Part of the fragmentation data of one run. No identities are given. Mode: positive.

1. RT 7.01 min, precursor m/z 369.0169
160.9279 87
183.9605 74
190.0182 71
192.9650 70
202.9210 74
235.0295 64
247.9325 100
248.0123 67
256.9997 67
263.2136 70
266.0399 69
279.1860 58
281.9596 64
283.0835 58
308.3764 63
311.1716 78
321.1683 67
322.1855 78
328.9924 71
329.9912 72
338.0110 73
339.9970 60
349.0025 62
349.0806 78
352.9995 65
358.0127 93
359.3885 82

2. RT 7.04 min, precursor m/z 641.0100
267.9455 25
347.0682 27
349.9513 22
358.2237 28
385.0370 29
404.0259 22
432.5132 22
444.0037 23
453.0105 29
471.1961 25
494.1714 30
511.8057 25
514.9487 22
537.9986 24
539.8282 29
539.8744 22
553.7892 30
555.3264 30
559.2400 25
566.1040 29
567.7910 23
573.2195 26
579.7899 33
602.0403 29
606.9899 23
608.0740 26
612.0606 22
641.0119 100

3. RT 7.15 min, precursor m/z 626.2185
144.9958 7
180.9766 8
245.9397 11
247.9279 6
254.9207 6
267.9359 7
289.9422 7
291.9432 7
292.9388 8
301.9557 7
302.9141 7
349.9515 6
353.0409 8
354.9506 6
366.3834 7
393.9738 14
416.9773 7
455.9741 7
456.9996 7
478.9868 10
540.0170 7
541.0129 13
542.0118 7
560.0250 6
594.5467 7
622.0374 16
623.0330 100
624.0317 50

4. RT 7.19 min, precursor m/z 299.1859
120.0792 5
171.1149 6
179.1046 5
184.9526 5
186.9282 4
194.9663 4
205.2268 4
216.9273 4
216.9800 4
224.0967 5
226.9509 4
227.9534 5
231.0921 4
237.0936 4
239.1420 4
239.2343 4
245.0096 4
247.9905 4
251.1219 5
257.2456 12
258.2475 4
267.1155 5
270.0215 7
276.9530 4
282.0566 4
282.8828 5
286.9408 4
299.1819 100

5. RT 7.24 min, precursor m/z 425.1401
167.0597 7
181.9900 13
195.1247 15
256.9488 13
257.0541 10
262.9167 10
273.0024 13
294.9075 11
295.1964 10
308.1390 8
310.8875 12
313.1962 18
317.1934 9
319.9632 12
330.9320 12
331.2296 11
339.2234 8
339.9789 9
341.2497 12
375.9301 13
378.9963 9
383.0988 14
392.2325 11
393.9727 16
399.8924 9
407.3371 13
422.2444 8
425.1342 100

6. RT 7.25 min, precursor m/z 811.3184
144.0866 9
184.0703 7
292.0981 8
359.0229 6
409.1605 16
410.1518 7
411.1821 6
425.1345 100
426.1402 21
427.1388 14
428.1435 10
440.7933 7
471.4988 10
480.7528 9
480.8706 8
505.9517 7
609.3854 7
636.4596 7
641.7726 10
645.0134 7
651.9617 9
670.8476 7
701.7998 8
702.9285 9
708.9513 9
709.2798 8
739.8130 7
781.8754 8

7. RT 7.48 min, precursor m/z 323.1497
119.0520 8
142.0134 5
175.1254 12
179.0167 11
190.9357 5
194.0919 10
206.0517 9
215.1780 9
231.2071 7
245.9482 10
249.8431 5
251.0792 7
251.1250 12
271.0822 9
277.2177 10
280.1851 8
281.9464 6
285.2207 8
285.2812 10
285.7318 6
287.1633 9
289.1870 7
295.1024 8
301.0811 10
308.1285 7
316.1380 4
321.1613 8
323.1462 100

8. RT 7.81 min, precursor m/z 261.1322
91.0525 12
126.0441 11
132.9052 11
132.9556 14
146.0593 12
146.1002 9
149.0182 10
151.0464 6
166.1349 13
177.9956 13
179.9606 15
194.0780 9
197.9706 22
198.9603 12
203.0203 8
203.1650 11
214.9240 10
216.1804 13
233.2329 8
243.1844 9
244.9597 14
245.1498 11
250.1199 11
256.9583 15
256.9966 8
258.9625 11
259.1638 9
261.1286 100

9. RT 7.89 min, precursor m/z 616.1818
142.0703 5
216.9273 5
318.0908 6
341.2314 5
364.8688 6
367.1418 6
373.9956 5
397.0956 6
407.4818 5
450.8530 7
463.4309 5
477.8814 6
498.1535 10
507.1432 5
509.9482 7
515.0167 5
541.0313 6
542.4442 5
542.4766 6
543.1616 5
551.0017 5
556.1652 9
557.1593 53
558.1614 27
559.1642 10
560.1725 5
564.5522 5
616.1778 100

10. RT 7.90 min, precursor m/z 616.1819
498.1467 8
499.1539 5
543.1551 4
555.1700 8
557.1635 85
558.1657 29
559.1636 8
614.1804 8
616.1744 100

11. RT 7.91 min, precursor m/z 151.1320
134.0956 18
135.1038 100
136.1067 9
151.1308 21

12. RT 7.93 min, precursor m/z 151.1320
120.0800 8
121.0830 5
134.0959 24
135.1040 100
136.1087 9
151.1306 40

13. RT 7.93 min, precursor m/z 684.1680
189.0922 7
247.2327 7
321.0188 8
353.0222 8
448.9704 8
514.2267 8
519.1486 7
521.1373 11
522.1299 19
522.1611 8
529.0672 9
536.2186 7
539.1609 8
544.5275 8
576.1588 7
581.9055 9
582.1577 7
593.1635 13
594.1664 11
616.1823 8
624.1784 10
638.1625 7
639.1522 14
655.1978 10
656.1693 100
657.1728 22
658.1636 7
659.1785 7

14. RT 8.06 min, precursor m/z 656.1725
557.1624 21
558.1632 11
614.1777 7
615.1798 4
616.1760 100
617.1764 41
618.1812 10

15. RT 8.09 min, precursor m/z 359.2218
139.1558 7
143.9768 6
169.9973 4
184.9418 4
220.0338 3
221.9242 4
255.0860 5
271.0397 6
276.2247 5
276.8303 4
294.9179 4
298.9199 4
299.1608 4
313.8916 4
331.0009 4
331.8633 4
336.0822 4
337.0643 5
337.9967 7
342.3021 5
343.1975 4
343.2233 5
350.0856 5
351.2484 4
355.9522 4
357.1775 4
357.2015 11
359.2192 100

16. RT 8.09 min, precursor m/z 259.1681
101.9436 8
124.1167 9
150.0599 11
161.0493 9
162.9745 9
174.9922 8
175.1581 9
177.0571 12
192.9071 11
193.9839 9
197.1902 8
199.1064 7
204.9562 6
212.9128 11
214.9504 8
216.9391 7
219.1343 9
221.1570 6
229.0756 9
232.9839 6
237.8758 8
238.9482 9
240.1927 8
243.1753 17
257.1371 9
259.1667 100

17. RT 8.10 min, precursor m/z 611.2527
133.9812 29
164.0712 31
228.9672 28
249.2239 27
277.0887 29
295.0991 27
303.1653 30
315.1622 39
316.1417 35
318.1335 30
325.1182 40
327.1380 28
343.1248 28
348.8802 29
362.0612 32
385.1467 29
430.1692 29
469.6771 28
476.1771 62
528.8568 35
552.1564 28
555.1673 100
556.1628 53
557.1567 46
559.1464 39
568.4128 38
587.7773 29
611.2542 31

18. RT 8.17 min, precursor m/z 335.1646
107.0826 11
111.0859 11
135.0776 11
135.1146 10
161.1300 14
175.1028 10
177.0729 14
179.9019 13
188.0400 10
195.1247 11
208.0419 10
211.9410 10
214.1458 10
234.1426 11
250.1263 15
250.9390 10
265.9751 11
288.9806 11
298.2217 13
300.2011 10
302.2667 14
310.9893 11
311.9833 12
317.2182 11
320.2240 12
333.2029 10
333.2568 14
335.1629 100

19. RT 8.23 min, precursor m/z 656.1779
341.2105 4
555.1724 4
557.1646 34
558.1643 10
579.3454 4
614.1841 5
615.1895 6
616.1747 100
617.1772 39
618.1790 7

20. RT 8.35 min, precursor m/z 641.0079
238.1551 19
252.0500 15
269.1393 15
324.1356 16
326.1776 17
327.2352 24
328.1935 19
328.2224 15
329.2059 100
330.2163 32
337.1066 95
338.1058 57
339.1025 28
371.8933 18
416.0595 18
437.6860 20
455.1822 18
462.0739 20
488.9475 15
494.2293 16
547.3826 18
571.4392 19
573.9015 15
579.9724 17
593.0143 15
623.0353 21
633.0601 17
638.3087 17

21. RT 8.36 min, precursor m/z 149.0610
105.0320 18
106.0356 5
106.0677 7
120.0794 6
132.0032 5
134.0961 30
135.1035 100
136.1068 16
149.0596 59

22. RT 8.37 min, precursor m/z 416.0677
105.0302 18
149.0584 19
149.9868 12
152.9431 11
157.0136 10
160.9910 13
177.9984 11
179.0008 19
179.0248 11
195.9429 11
201.1645 12
215.0204 10
220.9913 13
257.0031 12
262.9200 12
283.0301 11
285.9674 11
329.8288 10
333.7948 11
337.1039 100
366.0445 10
373.0443 10
373.7263 11
378.1600 11
398.0679 16
399.0683 11
400.0695 18
410.9925 16

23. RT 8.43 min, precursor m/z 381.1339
149.0596 9
150.0624 7
229.0516 7
232.9171 7
234.0849 10
236.9957 9
241.8798 6
243.0636 9
251.1347 8
259.0588 6
261.0454 9
262.9169 9
271.9415 7
274.9264 9
281.0784 7
293.0004 7
295.1961 7
311.0457 10
323.0117 7
326.0555 10
329.0054 6
332.2151 7
336.1333 7
341.2500 8
345.0102 6
361.0169 8
369.0206 7
381.1303 100

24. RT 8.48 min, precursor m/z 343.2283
147.1148 18
159.0862 14
163.0761 20
172.0717 19
172.9385 22
192.9043 15
214.9387 16
256.9201 12
285.2039 13
286.1458 16
297.2328 10
300.1943 17
301.1779 23
302.1803 15
303.1844 13
305.1072 21
311.1544 21
314.2090 17
317.1686 10
319.1104 12
320.0140 11
323.8598 10
332.1207 18
340.3020 14
341.1272 38
341.1628 12
341.2092 100
341.3896 14

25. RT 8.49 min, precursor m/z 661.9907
279.1264 12
321.1257 9
337.0963 29
338.1118 9
344.2158 23
348.9247 15
377.8930 9
404.9508 13
431.2066 14
461.1637 9
488.2877 9
493.9108 10
501.0530 9
558.1678 12
560.1868 12
566.7960 10
590.8209 10
593.9646 10
616.7820 11
618.1993 23
621.9529 11
628.0727 11
631.9190 12
632.1141 10
636.4246 9
641.9996 10
659.9827 100
661.9941 10

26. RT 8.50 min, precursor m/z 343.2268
105.0281 7
105.0678 9
168.9377 7
172.9421 6
177.0862 8
178.0117 7
192.0374 7
198.1135 6
209.9322 7
230.1100 8
237.9556 7
248.1191 7
248.9474 6
249.9690 8
258.9850 7
283.0469 6
286.2233 6
286.8667 6
290.9225 6
301.2228 6
319.9905 7
322.8614 7
323.1260 6
323.2119 7
327.2820 6
331.2132 6
341.2031 24
343.2241 100

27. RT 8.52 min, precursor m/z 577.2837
112.0719 9
206.9382 7
265.0218 6
334.0893 7
348.2633 6
402.2600 7
445.2290 6
446.2209 9
449.8901 6
480.5740 6
483.2083 7
503.2440 8
504.2456 7
505.2524 10
510.8565 6
517.9204 6
519.2637 6
521.0953 7
531.1292 7
535.8177 6
547.2523 6
550.6094 6
552.2405 6
562.2505 28
563.2592 8
564.2672 8
574.4403 6
577.2799 100

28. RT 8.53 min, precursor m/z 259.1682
146.9990 10
153.1175 8
156.9712 15
166.9723 13
174.0536 9
176.9088 12
179.0061 8
181.0864 11
183.0332 13
184.8444 9
185.0934 10
193.0066 8
197.9707 13
203.9061 13
205.1043 17
212.9185 10
216.1981 15
218.0838 10
218.9281 13
222.9423 14
229.0575 13
230.1190 11
234.9595 11
243.2031 9
248.0846 7
257.2520 7
259.1665 100

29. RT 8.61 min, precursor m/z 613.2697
215.1109 11
279.1064 14
299.9358 10
302.8588 13
323.1546 11
329.2002 12
358.2277 10
385.1583 11
393.1792 10
407.9520 12
415.2601 11
446.8434 11
455.0633 12
470.8898 10
481.8706 14
498.1623 20
507.9055 14
513.1351 10
521.6274 14
526.2100 11
528.1180 22
544.1514 20
557.1603 100
558.1644 74
574.6121 13
575.5857 12
582.2321 13
601.1696 13

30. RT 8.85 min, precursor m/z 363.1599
107.0846 7
107.9658 5
126.1223 10
183.1139 5
187.9117 8
189.0182 6
190.9136 8
211.0870 6
221.0444 7
235.2157 6
240.0725 7
242.9734 6
279.0597 5
281.9395 6
298.9919 6
304.0511 10
317.0940 7
323.0149 7
323.2116 6
325.2191 6
335.3781 7
341.2349 5
344.8546 7
347.2499 7
355.8959 6
361.2392 14
361.3228 5
363.1568 100

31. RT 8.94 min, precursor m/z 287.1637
93.0709 10
103.0760 9
121.0998 7
130.9986 7
135.0915 7
137.1021 10
145.0965 7
156.9712 9
180.8963 8
185.0973 17
201.1616 8
202.9212 10
202.9467 7
204.9105 7
210.1340 7
210.9715 7
221.0356 8
225.1138 9
230.8834 8
233.0932 7
257.0094 8
264.9278 7
266.9985 7
267.1709 8
269.1981 12
275.1870 7
285.2068 10
287.1610 100

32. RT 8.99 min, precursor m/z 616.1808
177.0888 14
228.1909 10
290.9225 10
301.8656 10
319.1886 13
319.2312 13
330.9828 16
343.2231 9
388.0658 13
393.9728 11
468.1213 13
482.9722 9
498.1553 20
511.1445 9
511.8376 11
512.8332 17
531.8862 11
541.0037 13
544.1421 9
557.1584 51
557.2513 12
557.8293 10
558.1601 13
575.0342 9
593.2615 10
595.2507 10
614.1851 15
616.1759 100

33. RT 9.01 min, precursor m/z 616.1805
186.1401 14
299.8290 15
309.1847 14
310.1232 13
371.1685 12
411.1258 17
415.9743 12
433.2507 16
451.8681 13
464.9362 15
470.9763 15
487.9097 17
499.1528 21
514.5023 12
517.0378 14
517.1102 13
520.6281 18
543.1446 13
545.5452 14
555.1518 25
557.1606 86
557.3502 15
558.1531 35
560.1493 12
575.9966 12
581.8577 15
614.1832 25
616.1741 100

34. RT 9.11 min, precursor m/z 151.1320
120.0807 9
134.0957 36
135.1040 100
136.1076 10
151.1303 32

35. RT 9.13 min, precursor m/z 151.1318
120.0808 12
132.0028 7
134.0962 33
135.1036 100
136.1057 16
151.1294 20

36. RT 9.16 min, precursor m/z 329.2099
115.0751 13
149.0134 9
152.0584 11
153.0661 25
159.1104 11
168.0567 8
189.0211 10
208.9586 11
215.0233 22
216.0270 12
225.0481 10
248.9045 10
270.1262 10
271.0331 8
275.1539 9
279.0765 10
283.0938 14
284.9284 9
286.2730 12
289.1058 11
293.0956 10
296.0844 14
299.1642 11
314.1137 8
317.1934 11
327.0790 30
327.2256 19
329.2068 100

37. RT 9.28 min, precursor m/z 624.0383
331.9540 4
393.9684 5
413.9782 4
475.9919 6
477.9890 6
540.0027 13
558.0170 5
622.0291 100

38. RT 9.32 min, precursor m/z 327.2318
179.1074 12
188.9118 8
199.0672 9
209.0854 8
215.0059 13
238.9145 7
240.1188 14
250.9108 7
253.2142 8
258.0860 9
262.9202 8
283.9518 10
285.2772 19
286.2806 11
290.2509 12
293.0753 8
293.1469 10
293.2457 7
303.0633 10
304.2876 11
307.2244 10
310.2425 8
310.3091 12
311.1826 10
323.9424 10
325.2152 13
325.2798 7
327.2298 100

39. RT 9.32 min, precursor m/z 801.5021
176.0364 12
242.9054 8
286.0248 10
339.2237 8
350.1416 8
365.1285 8
487.0881 9
511.7794 8
521.1052 11
529.8735 9
551.7639 7
564.0468 10
579.9440 7
616.1647 7
617.1630 7
644.0035 7
653.9405 8
665.0925 10
666.2889 9
667.3065 8
673.9807 8
681.3425 6
699.7142 8
706.4106 7
743.9009 6
749.2516 9
754.7419 7
801.4902 100

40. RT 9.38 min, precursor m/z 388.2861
96.9545 14
113.9613 13
140.9955 13
192.9653 12
197.9960 14
204.9135 16
211.1683 15
213.9742 12
282.9099 14
284.2672 14
287.8824 18
301.8623 16
302.9663 14
303.1014 12
311.1194 12
312.9968 14
327.2246 12
328.1901 16
329.2365 12
333.0754 13
342.2581 17
345.2543 12
360.9338 14
361.2969 16
368.3252 19
370.2489 24
383.6914 12
388.2813 100

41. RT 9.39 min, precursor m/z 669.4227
111.0461 5
123.0724 4
160.0406 5
164.0306 4
184.1078 4
240.8811 4
243.1257 3
325.2152 5
328.9332 3
343.2234 4
365.1390 4
366.1403 4
369.2654 5
422.8788 5
424.1689 4
441.2993 3
446.5071 4
480.1978 8
529.1315 3
559.6219 5
573.1296 5
575.4045 3
579.2061 3
606.2652 5
621.2220 3
623.0234 4
626.3833 4
669.4150 100

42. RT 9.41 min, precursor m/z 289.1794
95.0843 9
135.0849 11
147.1366 9
154.9581 8
175.9704 8
176.1130 8
182.0277 9
182.0788 9
182.9553 8
183.1141 7
185.0962 9
189.1197 7
193.1588 8
199.0728 15
199.1514 8
201.0997 10
229.0335 7
231.2103 7
249.9219 8
250.1044 10
252.1228 10
255.0766 9
269.1297 9
269.1931 8
284.9386 8
287.2353 10
287.3034 8
289.1770 100

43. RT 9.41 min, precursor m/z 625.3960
248.9193 5
289.9420 5
292.9253 4
325.2169 4
331.9551 5
351.9580 6
393.9659 8
413.9761 5
415.9628 5
455.9727 5
475.9962 5
477.9913 4
540.0023 12
541.0067 8
558.0157 9
622.0289 100
623.0320 54
625.3889 34

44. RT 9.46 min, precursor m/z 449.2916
163.0838 8
171.0629 15
177.0545 10
187.9747 7
198.9605 8
210.0534 7
212.9419 10
223.9777 6
302.9212 7
322.9044 8
324.9640 6
337.1668 11
341.2390 7
347.9627 7
354.1114 6
356.1742 6
359.2531 7
378.1950 7
391.0276 6
391.1182 6
393.1794 11
394.1982 7
401.1912 10
406.0852 10
410.1821 7
413.3078 7
437.3157 7
449.2869 100

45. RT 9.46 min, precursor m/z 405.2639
98.9854 16
107.9618 13
146.1124 18
157.0561 12
184.0721 28
199.0980 12
205.0389 11
239.2037 15
249.9156 10
264.2320 13
314.2409 13
314.8762 12
320.3916 12
320.9904 15
327.2297 12
327.9810 15
329.2545 16
329.3881 11
333.2352 11
338.9231 11
339.0514 16
341.2390 13
360.1024 14
360.8808 11
382.1452 12
384.8422 13
403.2707 13
405.2625 100

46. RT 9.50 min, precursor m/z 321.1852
143.0803 13
149.1301 10
157.1010 10
158.1054 8
161.0922 11
170.1193 13
176.1473 8
177.1259 9
202.9553 9
203.1453 7
219.1726 6
222.9067 7
233.1510 11
236.9069 13
247.2015 10
257.2324 9
258.0443 10
272.9500 10
277.0986 10
282.1103 9
293.1536 8
296.8864 8
298.0054 10
301.2147 21
305.1699 14
319.1832 9
319.2252 10
321.1812 100

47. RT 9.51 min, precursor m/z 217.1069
135.0037 9
158.0528 7
174.9896 16
178.9636 8
181.0570 13
181.9257 10
187.1052 10
199.0699 12
215.1139 10
217.1040 100

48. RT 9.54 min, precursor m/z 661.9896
107.9701 9
184.0755 14
214.9329 13
323.1547 9
323.1833 14
357.9152 9
364.1660 11
365.1348 100
365.2796 13
365.6563 9
366.1381 18
367.1458 13
375.1243 9
413.2551 9
413.8905 13
418.1487 9
460.4156 14
470.8294 12
490.1762 11
525.0695 16
535.3205 10
618.1718 10
622.0175 10
639.2142 11
642.9784 13
644.4276 13
657.1300 9
659.9742 30

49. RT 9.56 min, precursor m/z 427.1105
105.0344 100
160.9917 46
163.0726 57
177.1629 56
179.0023 89
197.0109 42
202.0150 35
215.0466 36
216.0312 35
223.9447 53
237.0507 45
243.1752 35
247.9341 37
274.1051 51
312.9331 38
323.0651 35
339.1794 35
339.2907 41
341.0549 37
342.8730 44
345.1615 54
352.0618 38
359.2039 55
371.8434 53
384.0381 42
387.1841 59
405.2030 38
417.3105 43

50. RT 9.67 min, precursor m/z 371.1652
99.0823 35
107.0888 30
109.0980 35
114.1185 31
121.0999 33
139.1112 31
163.0731 82
199.0165 30
223.2038 41
227.2029 31
240.1988 33
241.2147 31
242.2110 40
254.9811 34
295.9989 36
301.0674 33
301.2884 43
303.8154 32
319.2979 55
330.2699 30
334.9702 30
335.2938 70
337.3099 39
343.9647 32
346.2125 31
353.3199 30
354.3351 100
355.3210 40

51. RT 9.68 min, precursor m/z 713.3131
136.0416 5
225.1257 6
226.9480 5
243.1000 11
283.1373 6
365.1357 74
366.1370 100
367.1424 82
368.1455 27
369.1402 13
371.1687 9
371.2234 5
373.1879 5
373.2263 5
374.2459 5
389.9617 6
419.1788 5
436.0388 5
467.6956 5
547.0102 7
553.2933 5
603.4261 5
639.9238 7
644.0100 9
645.1855 5
657.9719 5
688.4880 5
694.0927 5

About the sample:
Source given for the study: mixed oral bacterial isolates
Mass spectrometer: maXis
Preparation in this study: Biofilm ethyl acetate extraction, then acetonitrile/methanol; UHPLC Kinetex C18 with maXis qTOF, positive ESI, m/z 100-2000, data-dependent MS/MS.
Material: biofilm extract
Project: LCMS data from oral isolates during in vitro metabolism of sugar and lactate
